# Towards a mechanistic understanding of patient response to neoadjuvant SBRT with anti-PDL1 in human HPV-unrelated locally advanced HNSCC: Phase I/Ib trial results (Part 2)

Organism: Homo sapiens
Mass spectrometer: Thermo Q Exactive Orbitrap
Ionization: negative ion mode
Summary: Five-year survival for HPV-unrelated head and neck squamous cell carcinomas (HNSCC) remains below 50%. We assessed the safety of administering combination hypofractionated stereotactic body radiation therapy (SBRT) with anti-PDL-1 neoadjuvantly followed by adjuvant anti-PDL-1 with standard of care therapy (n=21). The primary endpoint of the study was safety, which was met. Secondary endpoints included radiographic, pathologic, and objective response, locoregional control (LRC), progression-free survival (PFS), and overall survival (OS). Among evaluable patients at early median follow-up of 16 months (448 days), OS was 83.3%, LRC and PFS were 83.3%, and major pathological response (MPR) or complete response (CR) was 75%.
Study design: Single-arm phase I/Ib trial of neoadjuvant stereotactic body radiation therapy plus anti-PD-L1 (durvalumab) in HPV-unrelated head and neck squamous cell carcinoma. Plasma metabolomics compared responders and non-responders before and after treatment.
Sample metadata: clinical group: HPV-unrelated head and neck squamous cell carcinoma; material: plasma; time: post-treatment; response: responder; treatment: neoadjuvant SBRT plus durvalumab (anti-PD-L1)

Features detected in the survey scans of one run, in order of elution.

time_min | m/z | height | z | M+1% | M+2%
3.65 | 165.077 | 7.0e4 | - | - | -
3.65 | 251.105 | 5.7e4 | - | - | -
3.65 | 192.052 | 5.3e4 | - | - | -
3.65 | 276.100 | 4.9e4 | - | - | -
3.65 | 268.095 | 4.6e4 | - | - | -
3.65 | 203.068 | 4.5e4 | - | - | -
3.65 | 247.073 | 4.5e4 | - | - | -
3.65 | 174.005 | 4.5e4 | - | - | -
3.65 | 157.027 | 4.3e4 | - | - | -
3.65 | 254.043 | 4.2e4 | - | - | -
3.65 | 256.059 | 4.2e4 | - | - | -
3.65 | 139.014 | 4.0e4 | - | - | -
3.65 | 209.046 | 3.8e4 | - | - | -
3.65 | 289.095 | 3.7e4 | - | - | -
3.65 | 180.018 | 3.5e4 | - | - | -
3.65 | 215.057 | 3.4e4 | - | - | -
3.65 | 220.062 | 5.8e4 | - | - | -
3.65 | 174.066 | 4.9e4 | - | - | -
3.65 | 104.000 | 4.3e4 | - | - | -
3.65 | 197.070 | 3.6e4 | - | - | -
3.66 | 157.038 | 9.5e4 | - | - | -
3.66 | 219.042 | 7.1e4 | - | - | -
3.66 | 208.026 | 6.8e4 | - | - | -
3.66 | 255.100 | 3.8e4 | - | - | -
3.66 | 178.061 | 3.7e4 | - | - | -
3.69 | 175.049 | 4.2e4 | - | - | -
3.69 | 280.095 | 2.9e4 | - | - | -
3.69 | 156.043 | 1.0e5 | - | - | -
3.69 | 208.050 | 7.3e4 | - | - | -
3.69 | 249.089 | 5.9e4 | - | - | -
3.69 | 203.068 | 4.7e4 | - | - | -
3.69 | 164.057 | 4.4e4 | - | - | -
3.69 | 182.034 | 4.1e4 | - | - | -
3.69 | 186.053 | 4.0e4 | - | - | -
3.69 | 291.075 | 3.7e4 | - | - | -
3.69 | 191.020 | 3.6e4 | - | - | -
3.69 | 214.056 | 3.5e4 | - | - | -
3.69 | 221.046 | 3.2e4 | - | - | -
3.70 | 98.035 | 1.8e5 | - | - | -
3.70 | 215.032 | 1.3e5 | - | - | -
3.70 | 75.007 | 9.9e4 | - | - | -
3.70 | 94.011 | 9.4e4 | - | - | -
3.70 | 164.033 | 8.3e4 | - | - | -
3.70 | 137.022 | 8.1e4 | - | - | -
3.70 | 161.033 | 7.2e4 | - | - | -
3.70 | 119.007 | 5.6e4 | - | - | -
3.70 | 72.992 | 5.4e4 | - | - | -
3.70 | 109.027 | 4.8e4 | - | - | -
3.70 | 279.111 | 4.8e4 | - | - | -
3.70 | 226.061 | 4.7e4 | - | - | -
3.70 | 192.015 | 4.7e4 | - | - | -
3.70 | 157.027 | 4.5e4 | - | - | -
3.70 | 206.031 | 4.5e4 | - | - | -
3.70 | 125.009 | 4.2e4 | - | - | -
3.70 | 278.116 | 4.1e4 | - | - | -
3.70 | 188.033 | 3.9e4 | - | - | -
3.70 | 176.093 | 3.8e4 | - | - | -
3.70 | 124.027 | 3.7e4 | - | - | -
3.70 | 194.021 | 3.2e4 | - | - | -
3.70 | 231.042 | 3.2e4 | - | - | -
3.70 | 100.022 | 3.1e4 | - | - | -
3.70 | 247.048 | 3.0e4 | - | - | -
3.70 | 147.019 | 5.0e4 | - | - | -
3.71 | 154.027 | 1.7e5 | - | - | -
3.72 | 567.535 | 1.8e5 | 1 | 40 | -
3.72 | 613.559 | 7.2e4 | - | - | -
3.72 | 119.060 | 4.3e4 | - | - | -
3.72 | 319.241 | 3.9e4 | - | - | -
3.72 | 215.104 | 3.8e4 | - | - | -
3.72 | 293.127 | 3.4e4 | - | - | -
3.72 | 166.061 | 2.6e4 | - | - | -
3.73 | 379.252 | 1.5e5 | - | - | -
3.76 | 519.391 | 1.8e5 | 1 | 36 | -
3.76 | 636.261 | 1.1e5 | 1 | 40 | -
3.76 | 351.203 | 1.0e5 | - | - | -
3.76 | 614.346 | 4.2e4 | - | - | -
3.76 | 792.532 | 4.1e4 | - | - | -
3.76 | 509.361 | 4.1e4 | - | - | -
3.76 | 480.310 | 4.0e4 | - | - | -
3.76 | 340.000 | 2.9e4 | - | - | -
3.76 | 737.537 | 2.5e4 | - | - | -
3.77 | 255.233 | 1.8e5 | - | - | -
3.77 | 173.082 | 1.7e5 | - | - | -
3.77 | 828.576 | 1.7e5 | 1 | 51 | -
3.77 | 632.318 | 1.7e5 | 1 | 42 | -
3.77 | 134.046 | 1.6e5 | - | - | -
3.77 | 810.530 | 1.6e5 | 1 | 50 | 16
3.77 | 816.577 | 1.5e5 | 1 | 57 | -
3.77 | 102.955 | 1.3e5 | - | - | -
3.77 | 389.309 | 1.3e5 | 1 | 27 | -
3.77 | 154.946 | 1.3e5 | - | - | -
3.77 | 885.550 | 1.3e5 | 1 | 44 | 29
3.77 | 538.315 | 1.3e5 | 1 | 25 | -
3.77 | 88.003 | 1.3e5 | - | - | -
3.77 | 588.330 | 1.1e5 | 1 | 35 | -
3.77 | 854.592 | 1.1e5 | 1 | 54 | -
3.77 | 478.294 | 1.1e5 | - | - | -
3.77 | 452.278 | 9.0e4 | - | - | -
3.77 | 476.278 | 8.5e4 | - | - | -
3.77 | 504.309 | 8.2e4 | 1 | 32 | -
3.77 | 818.591 | 8.0e4 | 1 | 52 | -
3.77 | 857.675 | 7.0e4 | 1 | 49 | -
3.77 | 855.659 | 6.7e4 | 1 | 45 | -
3.77 | 775.597 | 6.3e4 | 1 | 48 | -
3.77 | 861.550 | 5.9e4 | 1 | 56 | -
3.77 | 856.606 | 5.9e4 | 1 | 51 | -
3.77 | 844.607 | 5.4e4 | - | - | -
3.77 | 646.334 | 5.2e4 | - | - | -
3.77 | 775.952 | 4.8e4 | 2 | 95 | -
3.77 | 104.953 | 4.5e4 | - | - | -
3.77 | 130.956 | 4.1e4 | - | - | -
3.77 | 526.351 | 4.0e4 | - | - | -
3.77 | 842.591 | 4.0e4 | - | - | -
3.77 | 102.018 | 3.9e4 | - | - | -
3.77 | 776.545 | 3.8e4 | - | - | -
3.77 | 773.582 | 3.7e4 | - | - | -
3.77 | 720.897 | 3.7e4 | - | - | -
3.77 | 500.279 | 3.7e4 | - | - | -
3.77 | 829.643 | 3.5e4 | 1 | 50 | -
3.77 | 218.963 | 3.4e4 | - | - | -
3.77 | 812.580 | 3.2e4 | - | - | -
3.77 | 803.625 | 3.0e4 | - | - | -
3.77 | 778.559 | 3.0e4 | - | - | -
3.77 | 92.927 | 3.0e4 | - | - | -
3.77 | 387.114 | 2.7e4 | - | - | -
3.77 | 552.331 | 2.6e4 | - | - | -
3.77 | 831.656 | 2.5e4 | - | - | -
3.77 | 512.299 | 2.4e4 | - | - | -
3.77 | 602.347 | 2.2e4 | - | - | -
3.77 | 136.862 | 2.2e4 | - | - | -
3.77 | 871.690 | 2.1e4 | - | - | -
3.78 | 288.778 | 1.8e5 | - | - | -
3.78 | 128.958 | 1.8e5 | - | - | -
3.78 | 482.254 | 1.2e5 | 2 | 59 | -
3.78 | 159.938 | 1.1e5 | - | - | -
3.78 | 135.066 | 1.1e5 | - | - | -
3.78 | 142.974 | 1.1e5 | - | - | -
3.78 | 101.932 | 1.0e5 | - | - | -
3.78 | 103.039 | 1.0e5 | - | - | -
3.78 | 761.582 | 1.0e5 | 1 | 47 | -
3.78 | 192.911 | 1.0e5 | - | - | -
3.78 | 132.867 | 9.2e4 | - | - | -
3.78 | 142.981 | 8.6e4 | - | - | -
3.78 | 134.864 | 7.2e4 | - | - | -
3.78 | 156.990 | 7.2e4 | - | - | -
3.78 | 135.970 | 7.0e4 | - | - | -
3.78 | 84.008 | 6.6e4 | - | - | -
3.78 | 114.018 | 6.4e4 | - | - | -
3.78 | 275.054 | 5.8e4 | - | - | -
3.78 | 341.999 | 5.4e4 | - | - | -
3.78 | 248.973 | 5.0e4 | - | - | -
3.78 | 145.922 | 4.9e4 | - | - | -
3.78 | 290.776 | 4.8e4 | - | - | -
3.78 | 156.942 | 4.8e4 | - | - | -
3.78 | 98.938 | 4.7e4 | - | - | -
3.78 | 232.924 | 4.4e4 | - | - | -
3.78 | 137.023 | 4.0e4 | - | - | -
3.78 | 788.545 | 3.3e4 | - | - | -
3.78 | 843.660 | 2.6e4 | - | - | -
3.78 | 221.081 | 2.6e4 | - | - | -
3.78 | 229.108 | 2.3e4 | - | - | -
3.78 | 215.092 | 2.3e4 | - | - | -
3.78 | 231.087 | 2.2e4 | - | - | -
3.78 | 174.886 | 2.2e4 | - | - | -
3.78 | 135.044 | 2.1e4 | - | - | -
3.78 | 98.974 | 2.1e4 | - | - | -
3.78 | 87.044 | 2.0e4 | - | - | -
3.78 | 687.541 | 1.8e4 | - | - | -
3.78 | 762.508 | 1.6e4 | - | - | -
3.78 | 274.879 | 1.8e5 | - | - | -
3.78 | 158.911 | 1.7e5 | - | - | -
3.78 | 210.930 | 1.5e5 | - | - | -
3.78 | 160.910 | 1.5e5 | 1 | 14 | -
3.78 | 174.953 | 1.5e5 | - | - | -
3.78 | 160.934 | 1.3e5 | - | - | -
3.78 | 125.899 | 1.1e5 | - | - | -
3.78 | 165.018 | 1.1e5 | - | - | -
3.78 | 100.003 | 1.0e5 | - | - | -
3.78 | 633.412 | 9.1e4 | - | - | -
3.78 | 144.976 | 7.6e4 | - | - | -
3.78 | 201.113 | 6.5e4 | - | - | -
3.78 | 212.926 | 6.1e4 | - | - | -
3.78 | 188.971 | 6.0e4 | - | - | -
3.78 | 115.002 | 5.6e4 | - | - | -
3.78 | 215.128 | 5.1e4 | - | - | -
3.78 | 234.920 | 4.7e4 | - | - | -
3.78 | 172.993 | 3.7e4 | - | - | -
3.78 | 187.009 | 3.6e4 | - | - | -
3.78 | 211.921 | 3.3e4 | - | - | -
3.78 | 88.039 | 2.2e4 | - | - | -
3.78 | 243.124 | 1.9e4 | - | - | -
3.79 | 197.901 | 1.3e5 | - | - | -
3.79 | 241.144 | 9.8e4 | - | - | -
3.79 | 277.874 | 7.7e4 | - | - | -
3.79 | 171.946 | 4.8e4 | - | - | -
3.79 | 229.144 | 4.3e4 | - | - | -
3.79 | 315.181 | 3.7e4 | - | - | -
3.79 | 154.964 | 3.0e4 | - | - | -
3.79 | 227.128 | 2.4e4 | - | - | -
3.79 | 162.019 | 1.8e4 | - | - | -
